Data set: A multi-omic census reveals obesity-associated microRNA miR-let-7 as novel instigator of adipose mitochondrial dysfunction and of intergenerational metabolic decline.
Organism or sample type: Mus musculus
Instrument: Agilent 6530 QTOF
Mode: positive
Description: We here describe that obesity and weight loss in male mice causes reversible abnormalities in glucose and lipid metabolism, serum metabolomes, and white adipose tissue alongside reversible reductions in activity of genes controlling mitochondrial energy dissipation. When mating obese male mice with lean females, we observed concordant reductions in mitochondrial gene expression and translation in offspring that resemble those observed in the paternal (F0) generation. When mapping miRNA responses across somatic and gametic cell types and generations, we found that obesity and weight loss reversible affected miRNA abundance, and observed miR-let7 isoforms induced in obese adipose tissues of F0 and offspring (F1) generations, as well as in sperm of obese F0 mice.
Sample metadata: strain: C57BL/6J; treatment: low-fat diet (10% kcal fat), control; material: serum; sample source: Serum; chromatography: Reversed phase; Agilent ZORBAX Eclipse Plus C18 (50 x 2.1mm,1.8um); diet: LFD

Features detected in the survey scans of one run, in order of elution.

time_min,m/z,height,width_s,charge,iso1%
6.19,136.050,9.9e2,15,-,-
6.19,318.173,8.9e2,2,-,-
6.19,457.273,9.9e2,5,-,-
6.20,255.159,3.7e3,2,-,-
6.20,182.981,1.1e3,8,-,-
6.20,156.041,8.1e2,6,-,-
6.21,479.232,1.0e3,2,-,-
6.21,167.107,7.9e2,3,-,-
6.21,357.275,9.7e2,3,-,-
6.21,90.508,8.5e2,8,-,-
6.22,121.139,2.1e3,16,-,-
6.23,457.279,7.4e2,3,-,-
6.23,276.162,2.0e3,2,-,-
6.24,130.160,1.1e3,4,-,-
6.25,351.213,8.6e2,6,-,-
6.25,442.301,1.2e3,5,-,-
6.25,157.121,9.4e2,2,-,-
6.26,261.148,2.5e3,4,-,-
6.26,495.203,1.3e3,6,-,-
6.26,262.157,7.5e2,2,-,-
6.26,241.181,1.1e3,3,-,-
6.27,106.086,1.0e3,5,-,-
6.27,217.106,7.5e2,5,-,-
6.28,479.226,2.2e3,5,1,37
6.29,121.170,1.0e3,16,-,-
6.29,397.188,6.7e2,2,-,-
6.29,392.228,7.3e2,2,-,-
6.30,458.270,7.0e2,3,-,-
6.30,195.172,1.7e3,2,-,-
6.30,274.202,7.0e2,4,-,-
6.31,223.989,9.8e2,7,-,-
6.31,323.176,6.6e2,4,-,-
6.31,558.423,6.5e2,6,-,-
6.32,279.156,1.6e3,6,-,-
6.32,121.168,9.5e2,3,-,-
6.33,943.991,1.2e3,12,-,-
6.33,178.123,6.8e2,9,-,-
6.34,249.206,3.7e3,3,-,-
6.34,309.130,2.3e3,3,-,-
6.34,266.231,7.8e2,2,-,-
6.35,304.180,1.0e3,3,-,-
6.35,277.147,1.6e3,2,-,-
6.36,342.373,2.7e3,2,-,-
6.36,442.299,1.7e3,7,-,-
6.36,172.167,1.2e3,2,-,-
6.36,59.061,6.8e2,6,-,-
6.37,407.212,7.3e2,4,-,-
6.37,114.067,1.8e3,44,-,-
6.37,345.228,1.7e3,2,-,-
6.37,351.207,8.1e2,10,-,-
6.38,367.210,2.3e3,2,-,-
6.38,263.131,1.9e3,4,-,-
6.38,251.128,1.8e3,2,-,-
6.38,402.240,1.7e3,3,-,-
6.38,184.986,7.7e2,2,-,-
6.38,440.213,7.4e2,6,-,-
6.38,369.230,7.2e2,6,-,-
6.38,132.101,6.7e2,2,-,-
6.39,191.069,1.2e3,2,-,-
6.39,418.279,1.1e3,4,-,-
6.39,136.047,1.0e3,2,-,-
6.39,90.508,6.7e2,7,-,-
6.39,333.204,6.7e2,4,-,-
6.39,309.134,8.0e2,3,-,-
6.39,147.074,6.9e2,6,-,-
6.40,439.210,2.6e3,3,-,-
6.40,402.356,1.8e3,2,-,-
6.40,182.979,7.8e2,3,-,-
6.40,178.123,7.7e2,2,-,-
6.41,151.108,6.8e2,3,-,-
6.41,222.185,1.6e3,2,-,-
6.41,269.175,1.5e3,4,-,-
6.42,311.188,2.6e3,2,-,-
6.42,487.168,1.4e3,5,-,-
6.42,326.377,1.3e3,2,-,-
6.42,482.214,6.6e2,4,-,-
6.42,332.330,4.1e3,2,1,23
6.42,245.078,2.3e3,3,-,-
6.42,137.131,1.1e3,3,-,-
6.43,227.201,1.6e3,2,-,-
6.43,570.419,9.3e2,2,-,-
6.43,81.070,6.9e2,2,-,-
6.44,473.134,2.7e3,2,-,-
6.44,482.368,1.2e3,4,-,-
6.44,526.395,9.8e2,3,-,-
6.44,223.992,1.0e3,4,-,-
6.45,438.342,7.8e2,3,-,-
6.45,943.988,1.1e3,14,-,-
6.45,223.988,1.1e3,13,-,-
6.45,443.298,9.6e2,3,-,-
6.46,468.310,1.7e3,2,1,39
6.46,221.151,1.4e3,2,-,-
6.46,421.322,1.2e3,6,-,-
6.46,243.137,1.1e3,4,-,-
6.46,425.154,3.3e3,3,-,-
6.46,340.355,1.1e3,3,-,-
6.47,217.122,4.1e3,3,1,23
6.47,279.098,1.1e3,2,-,-
6.47,145.081,1.1e3,3,-,-
6.47,351.207,8.2e2,7,-,-
6.47,269.182,9.9e2,2,-,-
6.48,406.202,7.3e2,9,-,-
6.49,382.273,2.8e3,3,-,-
6.49,100.156,1.2e3,13,-,-
6.50,923.013,2.1e3,32,-,-
6.50,136.050,8.4e2,10,-,-
6.50,404.251,6.9e2,2,-,-
6.51,340.359,1.3e3,6,-,-
6.52,393.237,6.7e2,4,-,-
6.52,337.233,9.6e2,4,-,-
6.52,494.322,7.3e2,2,-,-
6.53,337.227,9.8e2,6,-,-
6.53,616.463,9.1e2,5,-,-
6.53,195.134,1.2e3,4,-,-
6.53,297.239,1.1e3,4,-,-
6.53,342.371,1.1e3,6,-,-
6.53,333.207,7.5e2,6,-,-
6.53,358.364,7.4e2,1,-,-
6.55,121.170,1.0e3,8,-,-
6.55,523.231,7.8e2,5,-,-
6.55,360.339,2.5e3,9,1,30
6.55,423.211,1.1e3,4,-,-
6.55,332.331,8.1e2,5,-,-
6.56,507.257,1.3e3,6,-,-
6.56,267.163,1.1e3,2,-,-
6.56,559.228,1.0e3,2,-,-
6.56,521.259,9.5e2,3,-,-
6.56,508.263,9.2e2,3,-,-
6.56,481.233,1.4e3,3,-,-
6.56,267.156,1.1e3,3,-,-
6.56,100.182,7.9e2,5,-,-
6.56,413.276,6.7e2,3,-,-
6.57,305.173,2.7e3,3,-,-
6.57,283.191,1.3e3,2,-,-
6.57,205.146,6.7e2,3,-,-
6.57,471.174,1.5e3,3,1,26
6.57,466.222,6.9e2,4,-,-
6.58,859.609,1.4e3,4,-,-
6.58,106.086,7.0e2,2,-,-
6.58,443.299,1.0e3,5,-,-
6.58,284.328,7.5e2,3,-,-
6.58,147.077,7.1e2,5,-,-
6.59,340.358,1.1e3,7,-,-
6.59,293.183,9.2e2,2,-,-
6.60,209.189,3.2e3,4,-,-
6.60,430.390,3.1e3,2,-,-
6.61,145.080,1.3e3,3,-,-
6.61,852.540,7.6e2,3,-,-
6.61,516.308,1.6e3,3,1,38
6.61,331.229,8.6e2,3,-,-
6.61,64.081,7.6e2,9,-,-
6.62,406.201,8.9e2,2,-,-
6.62,337.230,7.5e2,3,-,-
6.62,332.219,7.3e2,3,-,-
6.63,158.153,9.5e2,15,-,-
6.63,100.184,7.2e2,5,-,-
6.63,806.475,6.9e2,2,-,-
6.63,209.191,4.0e3,4,1,19
6.63,312.361,9.4e2,2,-,-
6.66,355.266,6.8e2,4,-,-
6.67,121.170,9.2e2,11,-,-
6.68,293.176,1.2e3,2,-,-
6.68,331.206,6.8e2,3,-,-
6.68,147.983,8.5e2,14,-,-
6.69,353.218,2.1e3,2,1,25
6.69,508.265,8.3e2,3,-,-
6.69,521.332,1.5e3,3,-,-
6.69,468.420,1.2e3,4,-,-
6.69,406.200,9.8e2,2,-,-
6.71,542.326,1.1e3,3,-,-
6.71,127.073,7.5e2,3,-,-
6.71,257.304,7.3e2,3,-,-
6.71,191.180,4.0e3,4,1,21
6.71,353.212,3.8e3,2,-,-
6.71,568.341,2.5e3,3,1,41
6.71,135.116,1.0e3,4,-,-
6.71,136.049,6.8e2,5,-,-
6.71,457.158,6.6e2,5,-,-
6.72,297.242,2.0e3,4,1,22
6.72,434.331,9.2e2,10,-,-
6.72,478.289,8.6e2,3,-,-
6.72,257.301,6.8e2,4,-,-
6.73,60.045,3.0e3,37,-,-
6.73,170.096,1.4e3,2,-,-
6.73,393.244,1.2e3,7,-,-
6.74,381.260,2.7e3,2,1,23
6.74,376.307,1.7e3,4,1,34
6.74,355.255,6.8e2,4,-,-
6.74,337.104,2.2e3,2,-,-
6.74,1034.757,1.3e3,4,-,-
6.74,406.205,7.6e2,3,-,-
6.74,674.501,6.9e2,5,-,-
6.74,367.240,6.6e2,2,-,-
6.75,323.164,2.3e3,5,-,-
6.75,85.103,9.3e2,4,-,-
6.76,217.105,1.1e3,16,-,-
6.76,1034.744,1.0e3,4,1,89
6.76,319.216,7.4e2,4,-,-
6.76,173.078,7.2e2,6,-,-
6.76,566.321,2.4e3,3,1,37
6.76,285.207,1.8e3,6,-,-
6.76,399.358,1.6e3,2,-,-
6.76,443.300,1.0e3,9,-,-
6.76,458.276,9.2e2,6,-,-
6.77,121.140,1.8e3,10,-,-
6.77,746.444,9.3e2,4,-,-
6.77,864.508,6.6e2,8,-,-
6.77,178.122,7.0e2,5,-,-
6.77,422.335,6.6e2,3,-,-
6.78,899.435,9.0e2,4,-,-
6.78,116.106,7.0e2,16,-,-
6.79,610.313,1.2e3,3,-,-
6.79,341.233,9.7e2,2,-,-
6.79,558.297,8.8e2,2,-,-
6.79,281.177,7.8e2,2,-,-
6.79,321.240,7.3e2,11,-,-
6.79,358.269,8.1e2,3,-,-
6.79,481.244,6.9e2,7,-,-
6.80,363.217,2.3e3,3,-,-
6.80,340.387,2.4e3,2,-,-
6.80,382.440,2.1e3,2,1,36
6.80,353.344,8.5e2,3,-,-
6.81,386.398,1.0e3,3,-,-
6.81,100.184,7.8e2,6,-,-
6.81,335.220,6.8e2,4,-,-
6.81,487.172,6.8e2,3,-,-
6.81,332.207,6.7e2,11,-,-
6.83,209.154,2.7e3,2,-,-
6.83,261.131,7.3e2,4,-,-
6.83,353.341,6.9e2,9,-,-
6.83,100.157,1.4e3,19,-,-
6.84,337.232,9.7e2,2,-,-
6.84,274.272,7.2e2,17,-,-
6.84,405.296,6.7e2,3,-,-
6.84,417.300,9.4e2,9,-,-
6.84,899.448,9.0e2,4,1,60
6.85,145.114,8.7e2,5,-,-
6.85,100.187,8.5e2,9,-,-
6.85,257.302,7.7e2,8,-,-
6.85,543.232,7.8e2,4,-,-
6.86,274.179,7.3e2,2,-,-
6.87,417.295,1.0e3,1,-,-
6.87,64.081,6.8e2,4,-,-
6.87,321.235,6.8e2,2,-,-
6.88,145.080,1.7e3,6,-,-
6.88,319.228,9.8e2,5,-,-
6.88,281.248,7.2e2,3,-,-
6.88,457.273,3.0e3,24,-,-
6.88,121.170,9.2e2,2,-,-
6.88,158.965,7.6e2,6,-,-
6.88,182.188,7.4e2,4,-,-
6.88,243.133,6.7e2,5,-,-
6.89,147.986,9.5e2,3,-,-
6.89,809.440,6.8e2,4,-,-
6.90,391.281,6.6e2,4,-,-
6.90,804.482,1.2e3,4,1,51
6.90,178.126,1.0e3,2,-,-
6.90,406.204,9.9e2,10,-,-
6.90,147.079,8.2e2,2,-,-
6.90,238.179,6.6e2,3,-,-
6.91,354.287,2.0e3,2,-,-
6.91,501.169,1.2e3,2,-,-
6.91,307.185,9.9e2,2,-,-
6.91,321.217,9.0e2,4,-,-
6.91,355.277,7.6e2,2,-,-
6.91,335.214,6.8e2,7,-,-
6.92,352.340,1.7e3,23,-,-
6.92,100.156,1.6e3,13,-,-
6.92,434.337,1.2e3,7,-,-
6.92,371.259,8.5e2,6,-,-
6.93,327.080,3.0e3,2,1,20
6.93,319.222,1.4e3,7,-,-
6.93,315.195,1.3e3,3,-,-
6.93,443.302,1.2e3,5,-,-
6.93,393.244,1.8e3,14,-,-
6.93,459.268,7.9e2,2,-,-
6.94,447.346,9.5e2,10,-,-
6.94,998.697,7.3e2,13,1,63
6.94,178.122,9.0e2,10,-,-
6.94,281.247,7.0e2,2,-,-
6.95,147.983,1.0e3,22,-,-
6.95,422.326,9.6e2,10,-,-
6.95,297.246,8.1e2,2,-,-
6.95,140.068,7.5e2,10,-,-
6.95,328.387,6.8e2,6,-,-
6.95,217.103,1.4e3,2,-,-
6.95,65.020,9.3e2,14,-,-
6.96,337.227,9.0e2,3,-,-
6.96,195.124,8.3e2,3,-,-
6.96,1013.667,7.1e2,27,-,-
6.96,455.308,1.4e3,15,-,-
6.96,454.291,1.2e3,3,-,-
6.96,342.375,1.1e3,5,-,-
6.96,426.332,9.9e2,2,-,-
6.96,411.254,7.4e2,2,-,-
6.98,518.323,2.4e3,4,1,32
6.98,319.224,1.2e3,4,-,-
6.98,100.184,8.3e2,6,-,-
6.98,158.964,7.6e2,7,-,-
6.98,118.083,7.1e2,2,-,-
6.98,452.519,2.9e3,3,-,-
6.98,243.136,1.3e3,3,-,-
6.98,417.300,1.2e3,6,1,45
6.99,342.369,1.2e3,4,-,-
6.99,899.443,1.0e3,18,-,-
6.99,124.087,9.0e2,33,-,-
7.00,493.148,3.2e3,2,1,32
7.00,268.305,1.4e3,2,-,-
7.00,305.134,8.2e2,3,-,-
7.00,416.297,7.0e2,4,-,-
7.00,325.226,3.0e3,1,1,24
7.00,59.061,1.9e3,3,-,-
7.00,367.243,1.3e3,3,-,-
7.00,121.169,9.0e2,3,-,-
7.01,555.315,1.9e3,2,-,-
7.01,366.244,1.9e3,2,-,-
7.01,387.219,1.8e3,3,-,-
7.01,707.463,9.5e2,2,-,-
7.01,122.093,1.4e3,22,-,-
7.03,221.155,1.4e3,3,-,-
7.03,238.180,1.2e3,3,-,-
7.03,422.329,9.8e2,3,-,-
7.03,297.244,8.3e2,3,-,-
7.03,405.297,7.6e2,15,-,-
7.03,1020.772,7.4e2,8,1,103
7.04,90.508,8.5e2,20,-,-
7.04,862.523,1.1e3,3,1,54
7.04,980.590,8.5e2,4,-,-
7.04,178.121,7.9e2,4,-,-
7.05,417.296,1.1e3,4,-,-
7.05,319.226,9.4e2,7,-,-
7.05,274.275,7.0e2,4,-,-
7.05,867.478,6.6e2,4,-,-
7.06,417.301,1.4e3,3,-,-
7.06,158.966,9.5e2,6,-,-
7.06,261.132,8.2e2,14,-,-
7.06,422.322,1.1e3,7,-,-
7.07,158.153,1.0e3,28,-,-
7.07,901.425,9.7e2,8,-,-
7.07,393.240,7.5e2,3,-,-
7.07,393.298,6.6e2,3,-,-
7.08,145.114,8.6e2,7,-,-
7.08,136.048,6.8e2,2,-,-
7.08,294.181,6.7e2,4,-,-
7.09,147.078,8.2e2,8,-,-
7.09,263.079,6.8e2,9,-,-
7.09,114.067,1.5e3,33,-,-
7.09,257.302,7.2e2,7,-,-
7.10,357.262,2.9e3,5,-,-
7.10,352.319,2.7e3,4,-,-
7.10,291.253,1.7e3,3,-,-
7.10,396.331,1.1e3,5,-,-
7.10,401.286,9.6e2,4,-,-
7.10,314.245,7.3e2,2,-,-
7.10,313.235,3.7e3,5,-,-
7.10,308.280,2.6e3,4,1,25
7.10,443.302,1.3e3,5,-,-
7.10,103.131,7.9e2,28,-,-
7.11,329.205,8.8e2,4,-,-
7.11,943.989,1.8e3,15,1,27
7.11,392.170,1.3e3,7,-,-
7.11,158.963,9.7e2,1,-,-
7.12,100.182,8.7e2,3,-,-
7.12,276.170,8.2e2,4,-,-
7.12,722.501,6.5e2,6,1,44
7.14,997.692,1.1e3,28,1,57
7.14,195.125,8.7e2,9,-,-
7.14,304.296,7.2e2,6,-,-
7.14,238.185,6.7e2,2,-,-
7.14,406.205,1.3e3,20,-,-
7.14,447.348,1.2e3,5,-,-
7.14,65.019,9.3e2,4,-,-
7.14,337.228,9.2e2,4,-,-
7.14,319.230,7.1e2,5,-,-
7.15,654.294,8.2e2,4,-,-
7.16,143.033,4.0e3,70,-,-
7.16,586.310,1.9e3,7,1,35
7.16,243.133,8.3e2,2,-,-
7.16,459.272,7.1e2,6,-,-
7.16,959.959,6.6e2,5,-,-
7.16,365.138,1.8e3,3,-,-
7.16,899.438,9.6e2,5,1,56
7.16,163.076,7.5e2,3,-,-
7.17,330.264,2.6e3,4,-,-
7.17,923.007,1.4e3,9,1,26
7.17,351.192,1.2e3,4,-,-
7.17,258.243,1.3e3,7,-,-
7.17,178.121,9.4e2,14,-,-
7.17,534.298,8.8e2,6,-,-
7.17,418.301,7.4e2,5,-,-
7.17,383.202,6.9e2,3,-,-
7.18,186.984,8.2e2,4,-,-
7.19,145.116,8.4e2,2,-,-
7.19,664.460,8.2e2,2,-,-
7.19,447.344,1.4e3,17,-,-
7.19,920.572,1.0e3,3,1,69
7.19,522.356,8.7e2,6,-,-
7.19,1038.639,7.0e2,4,-,-
7.20,145.081,1.5e3,4,-,-
7.20,923.015,1.3e3,4,-,-
